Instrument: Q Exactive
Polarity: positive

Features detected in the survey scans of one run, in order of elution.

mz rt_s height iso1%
813.775 1109 3.2e5 -
885.796 1109 2.9e5 -
678.769 1109 2.9e5 -
972.720 1109 2.4e5 -
926.784 1109 2.4e5 -
398.885 1109 2.2e5 -
686.329 1109 2.1e5 -
75.200 1109 1.7e5 -
728.321 1109 1.5e5 -
70.754 1109 1.4e5 -
845.274 1109 1.4e5 -
91.420 1109 1.1e5 -
88.978 1109 1.0e5 -
961.727 1109 1.0e5 -
226.904 1109 9.1e4 -
85.219 1109 8.6e4 -
89.416 1109 7.7e4 -
73.195 1109 7.0e4 -
442.901 1110 4.9e5 -
959.757 1110 4.5e5 -
889.746 1110 3.9e5 -
699.795 1110 3.8e5 48
802.782 1110 3.6e5 -
105.042 1110 3.1e5 -
340.860 1110 2.8e5 -
413.266 1110 2.4e5 -
939.749 1110 2.4e5 -
70.315 1110 1.9e5 -
292.876 1110 1.8e5 -
77.642 1110 1.5e5 -
82.089 1110 1.4e5 -
759.321 1110 1.4e5 -
79.647 1110 1.4e5 -
73.196 1110 1.3e5 -
75.199 1110 1.2e5 -
72.757 1110 1.2e5 -
70.314 1110 1.1e5 -
80.085 1110 1.1e5 -
581.837 1112 4.8e5 -
886.764 1112 4.6e5 -
550.838 1112 4.5e5 -
910.722 1112 4.5e5 -
466.841 1112 3.1e5 -
106.972 1112 2.9e5 -
234.077 1112 2.8e5 -
770.312 1112 2.8e5 -
970.746 1112 2.6e5 -
709.783 1112 2.6e5 -
209.972 1112 2.3e5 -
793.765 1112 2.3e5 -
949.268 1112 2.0e5 -
298.922 1112 2.0e5 -
781.302 1112 1.9e5 -
212.033 1112 1.8e5 -
837.726 1112 1.8e5 -
572.805 1112 1.7e5 -
919.739 1112 1.7e5 -
644.339 1112 1.6e5 -
624.330 1112 1.5e5 -
590.855 1112 1.5e5 -
142.967 1112 1.1e5 -
827.741 1112 1.0e5 -
625.786 1113 3.4e5 -
426.868 1113 3.1e5 -
235.013 1113 2.8e5 -
739.312 1113 2.7e5 141
897.756 1113 2.7e5 -
762.763 1113 2.3e5 -
528.855 1113 2.2e5 -
929.760 1113 2.2e5 -
275.030 1113 2.1e5 -
340.865 1113 2.1e5 -
877.746 1113 2.0e5 -
834.286 1113 1.9e5 -
550.870 1113 1.9e5 -
274.793 1113 8.3e4 -
488.842 1115 3.5e5 -
297.921 1115 3.4e5 -
677.813 1115 3.1e5 -
981.739 1115 2.3e5 -
625.803 1115 2.1e5 -
824.764 1115 2.0e5 -
638.796 1115 1.9e5 -
677.310 1115 1.9e5 -
616.814 1115 1.5e5 -
316.906 1115 1.4e5 -
158.165 1115 1.3e5 -
655.832 1116 4.2e5 -
801.813 1116 3.5e5 -
823.295 1116 2.7e5 -
234.933 1116 2.6e5 -
634.849 1116 2.5e5 -
250.948 1116 2.3e5 -
340.903 1116 2.2e5 -
695.850 1116 2.2e5 -
168.952 1116 2.1e5 -
274.790 1116 1.7e5 -
896.285 1116 1.6e5 -
209.942 1116 1.1e5 -
171.099 1116 7.6e4 -
549.869 1118 3.1e5 -
488.869 1118 2.4e5 -
316.920 1118 2.1e5 -
123.055 1118 1.2e5 -
356.913 1118 1.1e5 -
88.978 1118 9.5e4 -
70.753 1118 7.8e4 -
561.828 1119 3.7e5 -
128.941 1119 1.8e5 -
835.755 1119 1.6e5 -
296.926 1119 1.2e5 -
253.931 1119 1.1e5 -
128.972 1119 9.4e4 -
313.143 1119 8.5e4 -
341.048 1119 8.3e4 -
234.902 1121 1.7e5 -
660.779 1121 1.2e5 -
178.123 1121 1.2e5 -
128.938 1122 2.8e5 -
163.071 1123 8.4e4 -
75.200 1123 7.3e4 -
292.907 1123 6.7e4 -
484.895 1125 1.0e5 -
158.154 1125 8.4e4 -
74.096 1125 8.1e4 -
226.936 1125 7.9e4 -
194.118 1125 7.1e4 -
103.955 1125 6.6e4 -
88.076 1126 1.8e5 -
168.939 1126 1.6e5 -
199.181 1126 1.2e5 -
203.223 1126 5.9e4 -
226.904 1126 5.8e4 -
75.055 1128 8.4e4 -
180.964 1129 1.5e5 -
224.128 1129 9.8e4 -
93.021 1129 5.6e4 -
168.889 1129 4.9e4 -
112.112 1129 4.8e4 -
331.002 1131 5.8e4 -
378.879 1131 5.3e4 -
130.142 1131 4.1e4 -
420.318 1132 1.2e5 -
433.331 1132 1.0e5 -
184.889 1132 6.0e4 -
273.167 1132 5.9e4 -
206.943 1132 5.5e4 -
84.044 1132 4.9e4 -
215.125 1132 4.5e4 -
202.922 1132 4.2e4 -
224.881 1132 3.9e4 -
140.972 1134 1.8e5 -
186.944 1134 8.3e4 -
536.166 1134 7.6e4 -
247.166 1134 7.6e4 -
100.112 1134 6.7e4 -
312.907 1134 6.1e4 -
228.232 1134 4.0e4 -
371.315 1137 5.4e4 -
568.784 1138 1.6e5 -
436.840 1138 6.9e4 -
838.765 1138 6.1e4 -
816.784 1138 4.0e4 -
462.820 1140 3.3e5 -
418.856 1140 2.5e5 -
502.812 1140 2.1e5 -
440.838 1140 1.9e5 -
480.856 1140 1.7e5 -
502.838 1140 1.4e5 -
396.873 1140 1.4e5 -
542.857 1140 1.3e5 -
524.820 1140 1.0e5 -
564.838 1140 9.7e4 -
586.821 1140 9.4e4 -
630.784 1140 9.2e4 -
546.803 1140 9.2e4 -
648.820 1140 9.0e4 -
670.803 1140 8.9e4 -
674.746 1140 8.8e4 -
608.802 1140 8.1e4 -
144.921 1140 7.9e4 -
692.783 1140 7.1e4 -
608.776 1140 6.6e4 -
754.783 1140 6.0e4 -
922.750 1140 5.9e4 -
732.802 1140 5.4e4 -
101.071 1140 4.5e4 -
736.748 1140 4.5e4 -
245.233 1140 4.2e4 -
113.071 1140 4.2e4 -
334.873 1141 4.3e5 -
224.912 1141 2.7e5 -
312.892 1141 2.4e5 -
268.902 1141 1.6e5 -
330.876 1141 8.4e4 -
652.766 1141 6.9e4 -
714.766 1141 5.4e4 -
162.899 1143 5.0e5 -
478.794 1143 1.7e5 -
228.909 1143 1.4e5 -
518.786 1143 1.0e5 -
584.758 1143 1.0e5 -
279.159 1143 1.0e5 -
686.775 1143 5.8e4 -
518.813 1143 5.7e4 -
624.776 1143 5.7e4 -
540.795 1143 5.5e4 -
664.794 1143 5.2e4 -
690.721 1143 5.0e4 -
668.740 1143 4.9e4 -
562.776 1143 4.7e4 -
646.756 1143 4.7e4 -
624.749 1143 4.6e4 -
730.740 1143 4.0e4 -
372.829 1144 3.6e5 -
412.822 1144 2.4e5 -
144.922 1144 1.1e5 -
434.830 1144 9.8e4 -
456.812 1144 8.5e4 -
412.847 1144 7.3e4 -
558.830 1144 6.6e4 -
580.812 1144 5.6e4 -
602.794 1144 4.3e4 -
724.732 1144 4.2e4 -
578.750 1144 4.0e4 -
350.847 1146 2.2e5 -
494.768 1146 1.3e5 -
308.855 1146 1.0e5 -
144.923 1146 8.4e4 -
496.830 1146 8.1e4 -
534.761 1146 5.8e4 -
600.732 1146 5.5e4 -
596.787 1146 5.0e4 -
702.750 1146 4.7e4 -
388.803 1147 2.1e5 -
428.796 1147 1.3e5 -
328.865 1147 1.2e5 -
510.742 1147 1.1e5 -
450.804 1147 9.3e4 -
172.153 1147 7.1e4 -
472.786 1147 6.8e4 -
160.894 1147 6.3e4 -
390.801 1147 5.6e4 -
284.876 1147 4.6e4 -
189.196 1147 4.6e4 -
534.786 1147 4.4e4 -
718.724 1147 4.3e4 -
156.946 1147 4.1e4 -
144.881 1147 4.0e4 -
322.832 1149 4.5e5 -
80.954 1149 1.3e5 -
324.830 1149 1.1e5 -
512.804 1149 6.9e4 -
240.886 1149 6.6e4 -
574.804 1149 5.3e4 -
734.698 1149 4.4e4 -
696.741 1149 4.2e4 -
616.705 1149 4.1e4 -
550.761 1149 4.1e4 -
202.892 1151 1.7e5 -
170.096 1151 9.3e4 -
488.760 1151 6.1e4 -
164.898 1151 5.9e4 -
366.821 1152 1.9e5 -
404.777 1152 1.7e5 -
344.840 1152 1.6e5 -
444.770 1152 9.8e4 -
244.883 1152 9.7e4 -
428.821 1152 8.1e4 -
526.716 1152 7.9e4 -
466.778 1152 7.7e4 -
612.760 1152 5.5e4 -
650.715 1152 5.2e4 -
393.290 1152 5.1e4 -
406.775 1152 4.8e4 -
712.716 1152 4.0e4 -
382.795 1154 2.0e5 -
340.803 1154 8.4e4 -
460.744 1154 8.2e4 -
528.779 1154 7.3e4 -
160.908 1154 6.9e4 -
590.778 1154 6.8e4 -
195.123 1154 6.1e4 -
628.734 1154 6.1e4 -
504.734 1154 6.0e4 -
213.160 1154 5.9e4 -
750.670 1154 4.9e4 -
566.734 1154 4.7e4 -
666.690 1154 4.5e4 -
260.857 1155 2.7e5 -
218.866 1155 1.8e5 -
420.751 1155 1.2e5 -
444.796 1155 1.1e5 -
544.753 1155 7.8e4 -
542.690 1155 7.2e4 -
90.091 1155 7.1e4 -
384.793 1155 6.1e4 -
114.091 1155 4.6e4 -
766.645 1155 4.6e4 -
160.955 1155 4.0e4 -
338.805 1157 3.0e5 -
460.770 1157 1.2e5 -
138.920 1157 1.1e5 -
606.753 1157 7.3e4 -
476.718 1157 6.6e4 -
176.868 1157 5.8e4 -
582.708 1157 5.7e4 -
429.240 1157 5.1e4 -
728.690 1157 4.9e4 -
422.749 1157 4.7e4 -
462.768 1157 4.6e4 -
276.831 1158 2.9e5 -
360.813 1158 1.7e5 -
398.769 1158 1.6e5 -
180.872 1158 1.4e5 -
644.708 1158 8.9e4 -
356.777 1158 8.3e4 -
234.840 1158 8.1e4 -
482.752 1158 7.0e4 -
362.811 1158 5.2e4 -
520.709 1158 5.2e4 -
322.857 1158 4.7e4 -
646.707 1158 4.1e4 -
314.787 1160 3.9e5 -
129.139 1160 3.8e5 -
250.051 1160 3.0e5 -
232.842 1160 2.8e5 -
354.779 1160 2.1e5 -
278.829 1160 8.1e4 -
338.831 1160 6.4e4 -
262.855 1160 6.2e4 -
378.785 1160 5.1e4 -
243.980 1160 4.9e4 -
146.980 1161 2.3e5 -
560.726 1161 8.1e4 -
176.869 1161 5.1e4 -
376.787 1163 1.5e5 -
370.753 1163 8.3e4 -
476.744 1163 7.3e4 -
436.725 1163 7.2e4 -
400.767 1163 6.0e4 -
498.726 1163 5.0e4 -
782.619 1163 4.8e4 -
558.663 1163 4.8e4 -
760.636 1163 4.0e4 -
160.909 1163 4.0e4 -
316.785 1164 1.3e5 -
622.726 1164 7.7e4 -
660.682 1164 7.3e4 -
172.919 1164 4.7e4 -
414.743 1166 8.7e4 -
598.682 1166 4.7e4 -
638.700 1166 4.0e4 -
744.664 1168 5.6e4 30
682.663 1168 4.3e4 -
662.680 1168 3.9e4 -
175.090 1171 4.2e4 -
171.113 1185 3.4e5 -
251.185 1185 6.4e4 -
388.803 1186 7.2e4 -
128.954 1188 2.5e5 -
226.180 1188 6.3e4 -
428.796 1188 4.6e4 -
144.066 1188 4.0e4 -
306.858 1189 1.2e5 -
241.154 1189 4.1e4 -
139.018 1192 4.2e4 -
184.920 1194 1.9e5 -
290.884 1194 1.1e5 -
168.946 1194 9.9e4 -
372.830 1194 5.9e4 -
412.822 1194 4.0e4 -
250.891 1196 2.1e5 -
239.139 1196 1.3e5 -
213.098 1196 1.1e5 -
214.091 1196 5.8e4 -
234.077 1196 5.4e4 -
356.856 1196 4.9e4 -
274.910 1196 4.7e4 -
350.848 1196 4.4e4 -
276.195 1197 1.4e5 -
208.154 1197 4.9e4 -
104.071 1199 7.1e4 -
197.017 1199 6.8e4 -
244.190 1199 5.8e4 -
194.085 1199 4.9e4 -
